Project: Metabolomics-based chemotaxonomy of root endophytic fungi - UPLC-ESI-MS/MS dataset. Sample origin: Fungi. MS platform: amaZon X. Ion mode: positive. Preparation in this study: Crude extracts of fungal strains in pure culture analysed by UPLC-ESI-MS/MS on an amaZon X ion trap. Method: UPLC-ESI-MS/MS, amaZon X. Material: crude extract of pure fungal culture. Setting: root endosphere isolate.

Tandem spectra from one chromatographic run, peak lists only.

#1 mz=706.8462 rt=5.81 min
mz,rel_int
398.3200,611
399.3283,269
537.9598,58
560.2817,987
561.3352,1000
562.3866,225
639.3215,61

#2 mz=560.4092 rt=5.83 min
mz,rel_int
197.9906,59
327.3035,61
366.3741,124
380.4225,116
398.2847,827
399.2881,308
400.3081,98
410.1476,70
428.1804,65
429.1604,72
481.1707,59
484.4280,58
497.0640,60
499.1465,171
500.1737,59
501.2538,1000
502.2668,303
515.2712,63
523.0614,73
524.0330,62
530.8560,60
538.9042,72
540.9661,73
541.1822,197
542.1246,263
542.6013,79
543.1344,132
544.1134,152

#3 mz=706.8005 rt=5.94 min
mz,rel_int
341.2635,138
357.0035,327
370.9694,136
373.0206,628
374.1064,166
375.0366,156
398.3094,819
399.3272,490
560.3718,1000
561.3501,981
569.9285,257
601.1064,155
607.2198,127
643.0941,114
645.2170,168
664.0870,126
669.0294,207
670.1718,199
671.9489,187
673.0847,123
675.1106,113
687.1213,787
688.0455,543
688.3615,243
688.9650,562
689.9883,518
691.0038,331
692.2689,144

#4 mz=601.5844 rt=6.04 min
mz,rel_int
255.0730,49
315.0802,61
335.0719,83
336.1518,47
353.1408,112
441.1693,220
455.2246,132
469.1956,53
471.2115,101
472.1998,70
483.2275,127
485.2026,213
499.1335,49
509.2105,45
523.2540,331
524.3182,122
525.2742,96
527.1929,377
528.2640,141
531.1363,54
541.2855,751
542.2360,209
543.2217,130
569.1968,1000
570.1652,317
571.1522,69
583.2388,281
584.1986,92

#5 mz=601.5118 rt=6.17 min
mz,rel_int
335.1312,97
353.1282,126
381.1935,83
399.1620,73
441.1978,418
442.1791,81
455.2476,306
456.1857,102
471.1875,195
472.2726,121
485.1292,126
523.2672,353
524.2709,116
527.2434,212
528.2268,116
537.1028,155
539.2322,132
540.1012,97
541.2313,1000
542.2342,217
543.1910,194
569.1873,634
570.2546,255
571.0973,102
582.0151,88
583.1776,227
584.1104,113
585.1379,92

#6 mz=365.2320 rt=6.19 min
mz,rel_int
305.0703,180
306.0563,49
333.0404,1000
334.0193,199

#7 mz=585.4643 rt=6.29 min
mz,rel_int
353.1655,207
354.1673,30
355.1432,46
525.2426,1000
526.2318,321
527.2454,68

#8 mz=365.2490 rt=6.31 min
mz,rel_int
305.0278,168
306.0754,30
333.0308,1000
334.0242,172
334.9869,27
347.2274,23

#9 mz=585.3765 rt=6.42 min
mz,rel_int
353.2039,137
354.1850,48
369.0923,25
523.0059,26
524.2850,163
525.2484,1000
526.2776,273
527.2850,62
541.0674,33
566.0183,27
566.2438,29
566.9728,36
568.1271,41

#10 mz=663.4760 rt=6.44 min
mz,rel_int
259.0677,94
271.0371,44
287.0332,1000
288.0468,201
289.1285,43
303.0189,119
304.0535,130
315.0045,821
316.0266,169
317.0035,149
331.0144,871
332.0790,163
333.0090,86
336.1228,37
350.9178,39
466.3031,38
495.1530,62
496.8148,51
551.2858,120
592.9924,90
601.0538,72
607.3054,161
608.2976,80
629.0225,338
644.1014,66
644.8820,45
646.0225,63
647.0146,340

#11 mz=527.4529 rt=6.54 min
mz,rel_int
211.0967,22
271.0958,42
273.0883,100
277.1552,24
278.1306,30
279.2205,23
285.0989,22
337.2202,36
349.1230,36
353.1592,100
354.1066,23
355.1705,456
356.1435,70
367.1949,225
368.1606,26
397.1790,24
421.2502,21
439.2221,182
440.1740,34
441.2720,28
457.1737,872
458.1869,153
459.2556,109
491.1885,29
509.2688,1000
510.2769,255
511.2539,60

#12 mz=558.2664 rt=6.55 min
mz,rel_int
227.0255,100
238.0809,75
252.0528,79
253.0930,46
254.9828,189
290.0898,244
291.0508,70
305.0181,674
306.0596,206
308.0463,1000
309.0785,158
310.0566,115
311.1251,73
326.0739,911
327.0811,169
352.1297,68
368.0562,68
369.1108,103
376.1618,47
393.0659,48
394.0799,654
395.0947,153
460.1443,48
461.2251,68
462.1289,535
463.1114,138
490.0892,461
491.0867,145

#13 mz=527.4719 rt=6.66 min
mz,rel_int
273.1783,64
285.0618,79
315.0396,47
347.1950,80
353.1509,121
355.1524,444
356.1501,135
367.1260,216
368.1758,83
398.1139,45
439.2412,126
441.2775,76
443.3216,51
457.1837,758
458.0830,80
459.2184,69
463.0396,47
465.2864,56
466.2368,63
467.2557,140
468.1733,83
491.1971,50
508.0841,233
509.2442,1000
510.0813,224
510.2393,134
511.2057,131
525.1746,45

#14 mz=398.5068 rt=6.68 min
mz,rel_int
126.1280,345
128.1539,208
131.0882,227
143.0359,317
145.0648,232
157.0843,1000
159.1275,598
171.0659,311
173.2170,209
183.1580,282
199.0486,202
209.1321,195
211.1066,421
213.1214,192
225.0890,236
253.1329,992
254.2583,251
282.2126,229
311.0862,209
327.2771,990
328.2548,289
379.1387,302
380.2680,572
381.2365,435
382.2654,574
383.2309,533
384.2296,227
396.3591,541

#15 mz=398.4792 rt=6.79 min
mz,rel_int
142.1064,228
147.1209,184
157.0576,183
159.1174,125
185.1321,136
189.0746,123
225.2152,142
253.1681,365
259.0551,120
297.0561,120
310.1488,217
311.1429,119
327.3145,375
335.9905,176
337.0742,145
340.1026,194
341.1337,152
344.1909,171
353.0728,585
354.0141,156
361.1709,167
362.1244,156
363.1793,219
379.1389,728
380.1837,1000
381.1111,572
382.2284,176
383.2639,245

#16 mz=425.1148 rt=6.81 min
mz,rel_int
137.1731,62
261.1342,70
267.1948,97
273.0903,168
281.1378,145
283.1294,129
293.1414,61
305.1027,58
309.1301,114
310.1306,53
311.1354,68
339.0785,75
359.1401,60
367.1923,56
371.1394,60
377.2444,132
379.1924,63
381.0482,59
387.2552,169
389.2495,298
393.2351,87
395.2603,101
396.2952,85
405.2085,1000
406.2601,260
407.2146,739
408.1803,184
423.2522,66

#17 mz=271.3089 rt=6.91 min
mz,rel_int
114.0847,232
121.0515,224
131.0531,360
145.1773,136
151.1473,321
157.0203,112
159.0193,127
161.0756,140
171.1458,62
175.1466,152
187.0214,201
191.1427,54
195.2118,172
199.2076,52
204.0418,292
211.1514,125
215.9900,62
227.1788,162
228.0216,186
235.1156,284
238.9593,98
242.1469,319
243.1787,103
252.1153,211
253.0926,1000
254.0166,66
254.2751,154
256.1157,148

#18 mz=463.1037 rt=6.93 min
mz,rel_int
305.0311,57
306.0817,23
315.0718,54
316.0352,28
331.0263,23
332.0632,162
333.0391,1000
334.0390,240
334.9793,31
349.0019,57
351.0100,81
437.0564,44
445.1138,34
445.2872,20

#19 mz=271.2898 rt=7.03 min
mz,rel_int
125.9197,154
127.0840,133
143.1114,126
146.0857,97
147.0523,65
157.0283,114
169.9282,72
185.9926,117
196.9541,153
211.2017,138
214.0842,99
215.0844,67
225.1100,85
226.9947,106
228.1571,82
229.1737,155
235.1152,102
239.1431,237
241.2403,68
243.1526,393
248.8345,106
251.0352,80
252.1368,143
253.0664,1000
254.9516,71
255.1435,170
257.0330,316
261.2096,112

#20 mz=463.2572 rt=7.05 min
mz,rel_int
305.0542,215
306.0830,45
315.0179,78
331.0562,63
332.0153,74
333.0273,597
334.0049,93
349.0174,103
351.0283,1000
351.9966,178
352.9905,22
427.0911,23
445.1155,203
446.1104,106
447.1533,25

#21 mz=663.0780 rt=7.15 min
mz,rel_int
287.0649,50
315.0659,50
331.0439,31
343.1199,127
525.2927,101
551.2679,25
552.1899,24
558.0272,33
559.0350,57
560.0427,38
569.0065,44
569.9965,40
571.0604,31
575.9989,46
586.0034,135
587.0107,1000
588.0094,407
589.0195,122
599.0168,26
600.9920,52
617.1061,57
627.0149,27
628.0030,24
635.0355,87
636.0103,31
645.0255,365
646.0106,185
646.9361,54

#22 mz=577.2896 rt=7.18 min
mz,rel_int
379.1980,52
397.1865,61
414.3681,61
439.2754,77
440.1746,160
441.2520,1000
442.1766,205
443.1180,55
477.1094,56
495.0822,54
504.0716,52
512.0980,55
513.1133,132
514.1625,69
514.9714,73
516.1938,57
517.2123,65
519.1689,119
530.1366,70
531.1706,97
533.0891,108
541.9559,64
558.1840,173
558.3730,59
559.2222,274
559.9413,106
560.1653,65
561.0035,253

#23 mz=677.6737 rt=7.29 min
mz,rel_int
353.2077,164
354.2286,107
383.1854,76
411.1549,157
441.1677,75
455.2159,385
456.1754,146
471.1992,145
483.1125,155
505.2051,102
517.2299,225
518.1771,139
523.2292,215
524.1573,163
525.2308,160
527.2195,302
528.2630,126
540.1157,108
541.2165,1000
542.2112,286
543.1836,170
601.2141,78
644.7917,110
645.2155,979
646.1364,400
647.2045,156
659.1951,242
660.9584,789

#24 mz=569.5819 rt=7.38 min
mz,rel_int
353.1536,134
509.2534,1000
510.2322,349
511.2514,49

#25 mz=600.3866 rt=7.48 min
mz,rel_int
241.0488,46
242.0300,35
270.9835,85
290.0345,51
291.1617,34
292.0221,44
295.9803,48
304.9725,56
313.0004,38
350.1158,53
352.0673,503
353.0983,132
354.1033,57
368.0835,1000
369.0638,214
411.1146,38
436.1212,744
437.0875,118
463.2626,49
472.2150,38
531.1643,34
532.0525,137
540.0696,75
558.0743,50
581.1938,51
582.2216,79
582.9656,32
584.1211,35

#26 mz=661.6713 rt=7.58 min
mz,rel_int
353.1899,102
354.1810,24
523.2841,26
525.2697,623
526.2244,146
527.2430,29
643.0024,1000
643.9546,426
644.9897,136

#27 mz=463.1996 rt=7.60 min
mz,rel_int
219.0900,61
305.0439,344
306.0573,36
315.0078,310
315.1260,47
316.0530,43
317.1452,43
330.8365,39
331.1038,45
331.9860,93
333.0535,1000
334.0226,208
335.1154,84
337.2034,33
349.0317,139
351.0677,346
359.0592,37
392.0482,34
415.0965,50
425.3474,57
427.9510,34
428.2607,39
440.0467,47
443.2148,100
444.2549,117
445.1356,597
446.1503,232
447.1526,43

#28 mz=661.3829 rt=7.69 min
mz,rel_int
353.2043,30
509.2787,117
510.2942,31
523.3259,55
524.3303,21
525.2780,125
526.2043,25
527.2869,21
581.0013,76
582.0438,34
599.0265,113
600.0164,64
616.9803,27
642.9937,1000
643.9688,515
645.0076,175

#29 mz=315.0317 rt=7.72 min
mz,rel_int
123.1352,150
129.0395,208
145.1361,136
157.1208,112
169.1134,113
187.0352,173
189.0654,156
203.1397,117
211.0970,235
212.9672,132
225.0665,130
241.1527,138
253.1999,286
253.9646,116
256.9965,133
259.1088,158
268.1079,115
269.1631,892
270.1565,177
271.2055,186
277.1358,231
285.1037,295
286.1340,169
287.0319,938
287.9263,123
295.1741,1000
296.2712,485
297.2549,317

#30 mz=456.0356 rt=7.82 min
mz,rel_int
143.1363,40
154.0494,163
164.0388,81
172.0786,298
173.1151,51
182.0524,76
197.9657,73
215.9887,56
225.1594,52
237.1269,126
239.1704,279
240.1935,55
241.1864,130
267.1431,182
291.1039,72
312.1022,43
384.2361,79
393.3218,57
402.1654,419
403.1776,151
418.1739,64
419.1654,84
420.1862,422
421.1797,198
436.1622,629
437.2382,478
438.1844,1000
439.2050,550

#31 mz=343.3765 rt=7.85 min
mz,rel_int
144.0217,167
179.0068,142
186.2088,187
194.1158,154
199.0435,218
203.1444,147
226.0530,226
240.0383,442
240.2912,752
241.2303,196
241.8967,161
242.9554,138
244.9335,493
263.7994,142
267.1421,167
279.0221,133
280.1785,317
282.9902,158
284.0742,239
291.1783,198
301.1143,167
312.1467,232
314.1792,253
325.1058,1000
325.3270,358
325.7140,220
326.1078,182
327.1105,158

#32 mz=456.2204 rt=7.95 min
mz,rel_int
154.0808,41
172.0387,75
216.0817,47
238.1045,33
239.1150,75
241.1827,53
267.1373,106
283.1367,38
285.2017,52
331.2263,28
343.0777,33
356.1862,29
357.2212,33
367.2366,55
402.1849,88
403.1688,43
409.2019,41
411.2471,32
418.2079,69
419.1604,56
420.2163,256
421.2097,152
422.2051,91
436.1838,272
437.2577,207
438.1911,1000
439.2424,491
440.2196,130

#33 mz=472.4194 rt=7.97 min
mz,rel_int
239.1187,65
241.1621,39
283.1158,42
319.2258,82
337.1072,42
359.2077,71
375.1477,48
390.1256,49
392.1432,59
393.2382,52
394.2872,45
400.1021,48
408.1852,60
411.2587,61
418.1929,325
419.2232,90
420.1926,62
427.3246,50
435.2991,64
436.1967,1000
437.1924,425
438.1534,141
439.2586,73
452.2182,53
453.1736,236
454.1445,930
455.1933,479
456.1654,160

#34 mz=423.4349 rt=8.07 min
mz,rel_int
222.9966,258
231.0528,121
245.0642,117
251.0423,136
255.1470,113
281.0800,356
291.1781,112
295.1328,517
302.0260,137
307.1781,160
308.1429,219
320.0533,159
340.2727,115
347.2094,146
351.0969,231
353.1337,186
353.9603,120
363.1168,118
363.3433,130
369.1359,1000
379.4065,114
387.3540,195
392.1517,165
395.2732,120
395.4313,116
405.2375,852
406.2362,152
407.2120,456

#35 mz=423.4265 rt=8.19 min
mz,rel_int
213.1759,84
233.1089,86
251.2386,90
267.1337,82
290.1292,90
295.1519,79
299.1296,136
324.3140,95
325.1257,106
334.1897,81
339.0918,87
341.1392,83
349.1337,102
353.1605,148
358.0718,83
361.1877,92
363.2112,104
364.0222,101
367.1721,107
376.2768,78
378.0278,96
379.2976,260
381.0134,125
387.1783,156
388.2058,169
404.1562,340
405.2469,1000
406.2061,393

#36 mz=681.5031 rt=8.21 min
mz,rel_int
465.2838,188
466.2555,61
507.2304,81
567.3035,41
621.3289,1000
622.3208,360
623.3392,85
679.3908,32

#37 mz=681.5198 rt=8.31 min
mz,rel_int
367.1372,25
369.1451,33
465.2468,197
466.2864,51
507.3170,35
567.2400,35
621.3281,1000
622.3398,422
623.3165,83
662.1923,38
663.1683,38
664.2360,21
679.3564,37

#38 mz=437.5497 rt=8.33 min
mz,rel_int
154.0822,71
169.0797,49
172.0219,62
198.0752,64
203.2556,60
225.1740,104
237.0993,77
239.1628,67
241.1758,127
249.1453,84
267.2079,108
303.1082,322
304.1073,47
324.1011,79
327.1130,66
335.1937,49
376.0617,51
377.2160,57
390.1345,60
392.1569,73
401.2108,55
402.1500,159
403.2681,49
410.1973,88
418.1632,195
419.1907,212
420.1896,1000
421.1625,188

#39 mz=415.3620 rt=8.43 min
mz,rel_int
115.1128,23
119.1215,1000
120.1360,95
127.0370,81
133.0869,167
145.0585,22
151.0986,23
247.0489,59
259.0515,53
277.0363,152
279.1116,85
295.0669,388
296.0490,26
397.1458,188
398.1075,31

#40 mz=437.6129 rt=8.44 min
mz,rel_int
225.1016,41
239.2082,21
241.0348,21
243.1025,35
259.0497,31
267.2325,33
285.1935,53
303.0427,1000
304.0574,169
325.1467,22
377.1064,49
407.1465,131
417.2113,26
418.1458,98
420.1360,136
421.2361,24

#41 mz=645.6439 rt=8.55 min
mz,rel_int
353.1724,136
509.2482,1000
510.2465,299
511.1788,35
511.3739,22

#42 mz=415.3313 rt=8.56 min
mz,rel_int
119.1092,1000
120.1251,107
127.0639,59
133.0766,151
151.0900,44
217.0104,25
227.9970,20
246.8287,21
247.1230,35
258.9607,35
260.0657,29
277.0897,139
278.9771,53
294.7791,33
295.0385,267
296.0689,44
397.1807,130
398.1810,26

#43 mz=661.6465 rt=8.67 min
mz,rel_int
287.0334,87
299.0498,455
300.0562,1000
301.0512,53
303.0609,154
315.0293,60
317.0319,128
319.0502,37
331.0752,54
351.1582,83
365.0742,75
369.1402,45
525.2401,231
526.2147,83
527.2405,44
534.1795,48
549.2723,41
551.2863,63
616.9627,33
619.0143,813
620.0615,55
626.9728,65
641.3660,35
642.2264,110
643.1342,123
643.9639,34
644.1924,36
644.9815,198

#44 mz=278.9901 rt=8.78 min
mz,rel_int
121.0691,235
123.0792,264
127.1646,395
133.0895,354
135.1329,466
136.1045,181
149.1591,690
153.1209,264
159.1418,217
161.0922,375
163.0822,400
172.1467,180
175.1753,543
185.1736,170
203.0720,143
207.0972,354
209.2420,141
213.0916,178
217.2240,321
218.9792,314
231.0865,311
233.1650,181
235.1162,144
241.2165,474
243.2240,370
259.1545,1000
260.1005,238
261.2288,441

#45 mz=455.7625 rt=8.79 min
mz,rel_int
172.0458,64
195.9933,33
215.2200,39
216.0663,48
225.2070,52
237.1284,33
239.1480,45
241.1879,43
267.1804,44
269.1902,34
283.1539,35
325.1890,35
343.1623,52
382.1556,34
390.1558,54
392.2139,51
400.2108,48
402.1667,55
403.2399,39
418.2219,156
419.2061,65
420.2057,401
421.2056,136
426.1373,47
436.1999,467
437.1780,239
438.1876,1000
439.1773,246

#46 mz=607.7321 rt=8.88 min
mz,rel_int
173.1840,57
181.2106,51
191.1674,48
193.0779,83
195.1028,47
204.2093,46
217.1477,68
241.1939,109
275.1420,71
277.1958,1000
278.1841,166
279.1702,47
293.1827,68
295.2053,620
296.1635,155
296.8499,82
313.1763,60
341.2228,51
401.3003,64
433.4214,82
449.4084,77
571.2723,145
572.4619,112
588.8522,70
589.0917,289
589.3540,445
590.2321,231
591.0892,47

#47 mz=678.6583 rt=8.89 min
mz,rel_int
239.9829,58
336.1332,62
338.1490,58
348.0877,59
349.1080,230
350.1451,170
351.1371,86
365.1232,85
366.0490,160
367.1283,1000
368.1509,112
478.1666,67
496.1212,90
523.1617,60
524.1614,686
525.1355,394
531.1727,60
538.1073,115
549.2251,139
554.1117,151
555.1870,228
567.1311,270
568.0931,111
642.2338,287
643.2744,68
660.2523,373
661.1697,91
662.2484,140

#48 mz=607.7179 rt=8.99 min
mz,rel_int
241.2090,191
259.1887,151
277.2411,911
278.1336,186
285.1584,145
287.1935,982
295.2243,1000
315.1985,231
352.1807,129
359.1127,139
372.3298,132
435.2312,122
436.0936,121
451.3025,122
453.2664,144
464.1472,150
475.1732,121
491.0984,244
549.1560,161
571.0587,145
571.3782,257
572.1087,152
588.2572,397
589.2154,739
589.4973,289
590.0576,444
590.3018,542
591.2894,325

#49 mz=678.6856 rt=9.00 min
mz,rel_int
331.0823,122
349.1106,333
350.1201,150
365.0651,111
366.1103,385
367.1284,1000
368.1594,203
369.0912,238
496.1558,153
523.2031,104
524.1376,683
525.1165,447
526.1197,119
539.1597,102
548.2612,106
554.1178,199
555.2230,132
567.1462,283
619.3615,244
630.0420,112
642.1786,356
643.1751,141
645.0300,116
646.2102,108
659.1196,412
660.2171,676
661.1521,835
662.1773,254

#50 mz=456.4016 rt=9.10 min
mz,rel_int
154.0942,46
172.0811,82
192.1441,30
196.0003,35
225.1136,50
237.2498,30
238.1046,41
239.1687,108
241.1841,111
243.2310,53
267.1378,59
269.1700,43
303.1505,38
374.2679,50
376.1812,46
392.2038,52
394.2458,43
402.2167,240
403.1999,100
404.2805,31
410.2148,53
420.1817,603
421.2141,216
422.2047,107
437.1921,88
438.1778,1000
439.1810,322
440.1870,285

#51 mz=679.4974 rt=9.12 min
mz,rel_int
348.1167,101
349.1747,61
350.1399,147
351.2200,63
366.1130,160
367.1403,412
368.1379,110
369.1434,346
465.2103,137
492.1855,87
493.1891,84
509.3122,104
510.1037,56
524.1890,89
525.2219,107
539.1318,143
549.1403,108
550.1622,53
554.2119,51
567.1613,256
568.1984,192
569.2002,74
621.3029,1000
642.2764,67
643.2623,60
660.2672,575
661.2044,318
662.1662,117
